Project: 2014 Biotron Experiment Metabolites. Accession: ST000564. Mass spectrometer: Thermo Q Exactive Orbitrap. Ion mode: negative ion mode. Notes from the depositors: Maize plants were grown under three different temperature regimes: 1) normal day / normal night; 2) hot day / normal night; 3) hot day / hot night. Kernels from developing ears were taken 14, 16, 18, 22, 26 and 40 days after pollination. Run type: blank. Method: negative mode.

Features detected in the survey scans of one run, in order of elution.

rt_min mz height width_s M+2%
0.83 146.946 2.3e4 3 -
0.83 111.009 2.1e4 3 -
0.83 146.966 2.1e4 3 -
0.83 208.947 2.1e4 6 -
0.83 180.014 2.0e4 4 -
0.83 194.989 1.6e4 3 -
0.84 472.833 2.8e4 12 -
0.84 170.921 2.1e4 5 -
0.84 178.884 2.6e4 6 -
0.84 318.869 1.7e4 9 -
0.85 308.863 3.7e4 7 -
0.85 367.906 1.9e4 17 -
0.85 406.846 1.8e4 5 -
0.85 386.857 1.7e4 6 -
0.85 229.937 1.6e4 10 -
0.85 240.910 2.4e4 7 -
0.85 317.895 1.7e4 5 -
0.86 320.885 1.3e5 332 -
0.86 118.998 7.9e4 1 -
0.86 388.874 6.2e4 391 -
0.86 126.881 2.0e4 9 -
0.87 237.897 1.9e4 19 -
0.88 387.114 4.5e4 2 -
0.88 99.925 7.6e4 6 -
0.88 275.918 4.5e4 16 -
0.88 142.929 3.5e4 8 -
0.88 443.830 3.1e4 7 -
0.88 420.841 3.1e4 4 -
0.88 101.941 2.4e4 7 -
0.89 115.921 1.6e5 11 -
0.89 178.978 1.4e5 112 -
0.89 303.914 1.1e5 4 -
0.89 200.933 6.8e4 8 -
0.89 163.941 4.3e4 14 -
0.89 328.893 3.1e4 6 -
0.89 201.932 2.8e4 20 -
0.89 114.003 2.2e4 6 -
0.89 181.072 1.8e4 15 -
0.89 120.908 1.7e4 7 -
0.89 158.893 1.7e4 7 -
